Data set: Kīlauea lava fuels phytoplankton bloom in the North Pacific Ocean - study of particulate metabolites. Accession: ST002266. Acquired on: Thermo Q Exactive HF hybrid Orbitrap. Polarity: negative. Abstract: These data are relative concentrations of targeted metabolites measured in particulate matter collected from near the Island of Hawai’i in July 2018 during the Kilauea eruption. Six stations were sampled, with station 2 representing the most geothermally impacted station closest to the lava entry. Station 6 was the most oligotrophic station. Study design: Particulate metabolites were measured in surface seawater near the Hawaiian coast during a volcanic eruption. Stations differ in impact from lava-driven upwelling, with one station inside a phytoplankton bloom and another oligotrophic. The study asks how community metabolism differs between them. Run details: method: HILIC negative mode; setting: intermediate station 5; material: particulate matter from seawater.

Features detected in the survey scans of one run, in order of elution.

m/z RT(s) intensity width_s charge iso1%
258.099 150 2.8e5 34 - -
226.072 150 1.7e5 24 - -
240.088 150 1.4e5 26 - -
60.976 150 8.7e4 9 - -
91.029 150 7.9e4 7 - -
208.934 151 2.7e5 33 - -
90.970 151 2.0e5 37 - -
286.912 151 9.1e4 4 - -
194.939 151 6.8e4 4 - -
61.006 152 1.2e5 15 - -
136.936 152 6.8e4 7 - -
60.869 153 3.5e5 14 - -
60.957 153 1.7e5 10 - -
212.872 153 7.9e4 19 - -
61.010 154 1.3e5 23 - -
60.973 154 1.2e5 33 - -
72.992 154 9.1e4 21 - -
210.931 155 1.1e5 36 - -
61.036 155 9.8e4 10 - -
243.160 155 9.3e4 20 - -
125.899 155 8.4e4 21 - -
325.185 155 6.2e4 7 - -
117.091 156 9.0e4 15 - -
61.008 157 1.2e5 42 - -
212.937 157 7.8e4 11 - -
156.996 159 1.2e5 41 - -
208.061 159 1.1e5 29 - -
84.008 159 9.8e4 40 - -
129.091 159 6.6e4 13 - -
149.076 161 6.2e4 8 - -
74.993 162 3.4e5 69 - -
366.036 162 1.0e5 37 - -
286.912 162 8.3e4 11 - -
186.113 163 3.0e5 22 - -
140.965 163 5.6e4 8 - -
137.027 163 5.5e4 10 - -
137.940 164 1.2e5 39 - -
311.169 164 9.9e4 48 - -
112.998 165 8.4e4 22 - -
60.960 165 8.2e4 9 - -
91.029 165 7.9e4 9 - -
283.629 166 9.3e4 75 - -
87.008 166 5.8e4 7 - -
562.875 167 1.6e5 36 - -
107.035 168 1.5e5 14 - -
325.185 168 9.8e4 19 - -
346.872 168 8.7e4 21 - -
61.016 169 9.5e4 12 - -
206.046 170 9.8e4 67 - -
60.979 170 8.3e4 7 - -
238.109 170 6.3e4 9 - -
60.973 171 1.3e5 19 - -
280.265 171 1.1e5 61 - -
428.837 171 9.2e4 31 - -
312.171 172 9.5e4 32 - -
214.081 173 2.1e5 6 - -
348.870 173 9.1e4 12 - -
117.018 173 8.0e4 16 - -
60.974 174 9.4e4 7 - -
137.027 174 7.4e4 19 - -
132.867 175 6.9e4 14 - -
157.086 175 6.6e4 24 - -
98.955 176 1.2e5 10 - -
298.957 176 1.1e5 11 - -
281.249 176 7.4e4 6 - -
76.990 176 5.6e4 4 - -
336.080 177 7.9e4 8 - -
60.869 178 3.5e5 10 - -
426.839 178 1.1e5 26 - -
72.992 178 7.0e4 11 - -
560.876 179 2.6e5 44 - -
125.035 179 2.1e5 12 - -
98.024 179 9.1e4 13 - -
79.956 180 1.2e5 20 - -
125.899 180 1.2e5 10 - -
105.935 180 6.2e4 13 - -
60.869 181 3.0e5 18 - -
209.045 181 1.5e5 15 - -
60.975 181 1.3e5 33 - -
107.035 181 9.7e4 7 - -
61.009 181 8.7e4 13 - -
117.055 181 5.5e4 10 - -
109.040 182 1.5e5 11 - -
61.027 182 1.4e5 10 - -
82.040 182 7.3e4 7 - -
241.120 183 7.2e4 9 - -
122.032 184 1.3e5 35 - -
192.911 184 8.4e4 26 - -
60.957 185 2.2e5 35 - -
311.169 185 1.1e5 34 - -
127.003 185 6.5e4 13 - -
348.870 187 7.9e4 7 - -
281.249 187 6.8e4 11 - -
143.070 187 6.0e4 14 - -
60.967 188 1.7e5 24 - -
61.036 188 1.3e5 25 - -
140.009 188 2.4e5 22 - -
157.086 188 6.2e4 11 - -
357.062 189 1.2e5 51 - -
338.910 189 8.4e4 8 - -
182.012 191 1.3e5 35 - -
60.979 191 1.3e5 17 - -
238.109 191 9.1e4 36 - -
129.055 191 8.2e4 12 - -
222.970 191 7.9e4 19 - -
239.113 191 6.5e4 24 - -
75.008 192 3.1e5 81 - -
61.027 192 2.3e5 67 - -
82.040 192 9.0e4 10 - -
196.904 192 6.5e4 9 - -
121.982 193 8.9e4 8 - -
157.011 193 6.7e4 9 - -
283.629 194 8.3e4 15 - -
148.112 195 1.2e5 23 - -
246.058 195 8.1e4 12 - -
109.040 197 1.2e5 10 - -
117.091 197 8.5e4 22 - -
92.024 197 8.1e4 13 - -
95.024 197 6.7e4 7 - -
381.203 198 8.6e4 8 - -
126.952 199 1.0e5 6 - -
197.914 200 8.1e4 8 - -
60.975 201 1.2e5 38 - -
214.081 202 3.0e5 14 - -
60.869 202 2.6e5 11 - -
194.996 202 1.2e5 11 - -
346.872 202 6.9e4 14 - -
117.018 203 6.6e4 5 - -
87.008 203 8.4e4 40 - -
115.039 204 7.7e4 24 - -
125.899 204 7.2e4 19 - -
227.702 205 1.3e5 17 - -
61.010 205 1.1e5 41 - -
98.024 205 1.0e5 25 - -
129.055 205 8.2e4 12 - -
286.912 206 1.0e5 29 - -
211.282 206 8.9e4 30 - -
61.011 207 1.4e5 22 - -
164.035 207 9.6e4 19 - -
60.973 208 1.6e5 23 - -
129.091 208 9.3e4 11 - -
118.926 208 9.0e4 22 - -
186.040 209 1.4e5 12 - -
137.026 209 6.9e4 6 - -
60.869 210 3.3e5 7 - -
283.141 210 1.5e5 18 - -
156.943 210 1.3e5 50 - -
154.992 210 9.5e4 14 - -
60.967 212 1.4e5 21 - -
226.108 213 8.1e4 13 - -
192.911 214 8.8e4 16 - -
212.937 215 8.7e4 14 - -
212.872 215 8.0e4 36 - -
235.121 216 1.3e5 84 - -
562.874 216 8.2e4 7 - -
238.109 217 9.6e4 54 - -
60.975 219 1.4e5 12 - -
227.705 219 1.3e5 35 - -
283.630 219 8.6e4 42 - -
141.074 220 2.1e5 6 - -
239.113 220 6.3e4 7 - -
249.098 221 1.3e5 61 - -
112.998 221 7.6e4 15 - -
118.926 221 7.6e4 20 - -
213.074 222 3.2e5 13 - -
61.010 222 1.1e5 13 - -
137.027 222 9.3e4 92 - -
109.040 223 1.5e5 8 - -
60.979 223 1.3e5 14 - -
148.112 223 8.5e4 12 - -
136.991 224 1.3e5 12 - -
150.921 225 3.3e5 15 - -
60.957 225 1.8e5 19 - -
60.974 225 1.4e5 11 - -
178.017 225 9.0e4 12 - -
61.005 226 1.1e5 42 - -
221.082 228 2.0e5 8 - -
227.699 228 1.2e5 24 - -
311.169 228 7.9e4 27 - -
286.912 228 7.7e4 10 - -
171.029 228 5.2e4 8 - -
87.008 229 8.9e4 6 - -
164.035 230 1.2e5 53 - -
72.992 230 1.0e5 40 - -
167.053 230 6.2e4 14 - -
186.113 231 3.0e5 24 - -
61.998 231 1.1e5 5 - -
60.869 232 3.3e5 9 - -
124.990 233 8.7e4 29 - -
206.046 233 7.7e4 19 - -
227.703 233 6.8e4 7 - -
256.086 234 1.2e5 81 - -
192.913 235 2.5e5 8 - -
97.028 235 8.4e4 31 - -
98.024 235 7.0e4 18 - -
129.091 235 5.8e4 7 - -
156.943 236 7.8e4 13 - -
473.283 237 1.3e5 109 - -
60.978 237 9.1e4 8 - -
194.910 238 1.6e5 12 - -
247.139 238 1.1e5 10 - -
196.903 238 7.4e4 14 - -
60.869 239 3.3e5 7 - -
60.974 239 9.6e4 15 - -
212.937 239 5.7e4 14 - -
157.050 239 4.7e4 10 - -
277.010 240 2.5e5 23 - -
192.052 240 2.4e5 19 - -
117.018 240 8.0e4 16 - -
239.113 240 7.8e4 18 - -
117.091 240 6.5e4 7 - -
60.976 241 9.3e4 15 - -
112.970 244 1.3e5 13 - -
61.010 247 1.1e5 10 - -
95.951 247 1.2e5 11 - -
281.249 249 7.9e4 19 - -
61.027 250 1.8e5 26 - -
60.967 250 1.0e5 8 - -
112.998 250 5.6e4 7 - -
214.081 251 2.4e5 19 - -
110.957 251 1.0e5 13 - -
125.899 253 1.1e5 7 - -
137.940 253 1.1e5 89 - -
215.092 254 1.1e5 48 - -
61.015 255 7.5e4 7 - -
61.027 256 1.9e5 19 - -
60.976 256 1.1e5 6 - -
210.931 256 7.2e4 11 - -
174.954 257 1.5e5 54 - -
61.036 257 1.4e5 35 - -
311.169 258 1.0e5 57 - -
129.055 258 6.3e4 8 - -
150.085 259 1.0e5 18 - -
205.867 260 9.6e4 21 - -
214.832 261 7.1e4 9 - -
60.947 262 1.9e5 40 - -
426.839 262 1.6e5 17 - -
140.009 262 1.6e5 27 - -
428.837 262 1.5e5 14 - -
61.010 262 1.3e5 48 - -
105.935 262 7.6e4 14 - -
123.901 263 2.7e5 24 - -
227.700 263 1.3e5 37 - -
156.996 263 9.5e4 29 - -
118.926 263 8.0e4 15 - -
93.033 264 2.7e5 28 - -
87.008 264 1.1e5 39 - -
125.899 264 8.7e4 44 - -
61.008 265 1.4e5 32 - -
281.249 265 8.4e4 7 - -
124.990 265 8.1e4 27 - -
156.943 266 9.2e4 20 - -
214.080 267 2.9e5 60 - -
141.001 267 2.1e5 102 - -
61.027 267 2.0e5 17 - -
348.870 268 1.1e5 29 - -
203.869 268 8.9e4 31 - -
208.934 269 2.6e5 40 - -
280.265 269 1.0e5 56 - -
98.024 269 8.5e4 35 - -
94.029 269 7.2e4 7 - -
138.019 270 1.3e5 41 - -
313.931 270 6.1e4 5 - -
112.998 270 5.4e4 7 - -
194.076 271 3.4e5 44 - -
411.090 271 1.8e5 19 - -
106.980 271 1.1e5 21 - -
211.282 271 8.0e4 12 - -
250.145 271 7.1e4 7 - -
239.113 271 4.9e4 7 - -
139.031 272 2.3e5 21 - -
336.328 272 1.9e5 222 - -
111.008 273 1.2e5 40 - -
117.091 273 6.0e4 24 - -
206.046 274 7.9e4 11 - -
129.091 274 5.9e4 12 - -
192.911 276 6.3e4 8 - -
214.081 276 3.1e5 8 - -
61.005 276 1.3e5 27 - -
346.872 276 1.2e5 14 - -
61.998 276 1.1e5 6 - -
286.912 277 1.1e5 8 - -
84.008 277 1.1e5 138 - -
129.055 277 6.5e4 11 - -
115.039 278 1.3e5 60 - -
148.112 278 1.1e5 9 - -
199.170 279 1.0e5 53 - -
135.050 279 8.4e4 16 - -
213.012 280 2.0e5 30 - -
61.008 281 9.3e4 33 - -
284.268 282 2.8e5 393 - -
281.249 282 7.1e4 8 - -
107.035 283 3.3e5 7 - -
155.946 283 1.7e5 41 - -
109.040 283 1.6e5 11 - -
227.697 283 1.3e5 37 - -
79.956 283 9.0e4 30 - -
60.957 284 2.0e5 67 - -
74.990 284 1.5e5 12 - -
150.085 284 9.5e4 10 - -
325.185 284 8.4e4 10 - -
313.931 285 7.8e4 10 - -
118.926 286 9.1e4 5 - -
357.062 288 1.2e5 26 - -
156.066 288 6.1e4 5 - -
60.967 289 1.7e5 8 - -
366.035 289 1.5e5 60 - -
60.978 289 1.2e5 29 - -
185.003 289 1.2e5 5 - -
124.990 289 8.5e4 17 - -
283.630 289 8.4e4 99 - -
338.910 289 6.6e4 20 - -
117.018 289 6.2e4 13 - -
210.931 290 1.2e5 27 - -
117.091 290 7.4e4 11 - -
173.957 291 2.3e5 43 - -
192.911 291 7.1e4 10 - -
73.028 292 2.7e5 54 - -
233.924 293 8.3e4 7 - -
211.282 293 7.1e4 9 - -
60.869 294 3.3e5 6 - -
232.925 294 3.1e5 51 - -
106.040 294 2.6e5 9 - -
310.902 294 1.5e5 48 - -
292.892 295 1.7e5 55 - -
265.148 295 1.2e5 20 - -
348.870 295 6.6e4 7 - -
426.839 297 1.0e5 32 - -
222.970 297 9.5e4 8 - -
325.185 297 8.1e4 13 - -
128.034 297 4.8e4 7 - -
61.027 298 1.8e5 27 - -
156.943 298 1.2e5 28 - -
61.027 299 1.7e5 17 - -
256.236 300 3.0e5 242 - -
346.872 300 6.6e4 7 - -
61.002 301 3.0e5 8 - -
300.870 301 1.7e5 9 - -
60.957 301 1.5e5 7 - -
311.169 301 9.5e4 8 - -
188.905 301 9.0e4 6 - -
318.738 302 2.4e5 8 - -
226.801 302 9.5e4 10 - -
215.837 303 3.1e5 12 - -
438.808 303 1.7e5 8 - -
217.836 303 1.3e5 10 - -
227.695 303 1.2e5 17 - -
224.803 304 1.5e5 9 - -
212.937 304 1.0e5 44 - -
206.046 304 7.0e4 19 - -
214.080 305 2.6e5 27 - -
62.984 307 8.4e4 6 - -
60.975 308 1.0e5 8 - -
87.008 308 6.0e4 16 - -
60.869 309 2.8e5 6 - -
273.076 309 2.7e5 12 - -
280.265 310 8.9e4 51 - -
72.016 310 8.6e4 12 - -
60.957 311 1.5e5 18 - -
72.992 311 1.5e5 50 - -
61.036 311 1.3e5 28 - -
313.931 312 2.1e5 17 - -
63.991 312 1.8e5 15 - -
227.694 312 1.2e5 13 - -
61.017 312 1.1e5 6 - -
137.027 312 9.2e4 16 - -
117.091 313 5.8e4 17 - -
112.998 314 6.3e4 5 - -
79.956 315 4.9e4 6 - -
109.040 317 1.7e5 5 - -
156.996 317 8.1e4 8 - -
348.870 318 6.9e4 6 - -
61.027 318 1.9e5 35 - -
428.837 319 1.1e5 13 - -
152.038 322 2.2e5 11 - -
61.008 322 1.0e5 58 - -
210.071 322 6.8e4 7 - -
238.109 324 7.7e4 15 - -
93.972 324 6.5e4 10 - -
134.046 325 1.6e5 21 - -
61.008 325 1.4e5 52 - -
105.935 325 5.8e4 8 - -
222.970 326 6.5e4 6 - -
126.904 327 7.6e4 10 - -
180.090 328 1.5e5 23 - -
91.039 328 1.2e5 19 - -
193.066 329 2.0e5 44 - -
411.090 329 1.8e5 45 - -
178.080 329 1.6e5 22 - -
227.696 329 1.2e5 7 - -
134.894 329 5.2e4 7 - -
129.091 330 7.6e4 11 - -
196.903 330 4.7e4 6 - -
220.998 331 1.6e5 31 - -
210.931 331 1.6e5 24 - -
239.113 332 6.4e4 31 - -
109.040 332 2.2e5 4 - -
107.035 332 2.1e5 6 - -
124.990 332 9.4e4 14 - -
180.093 333 3.0e5 26 - -
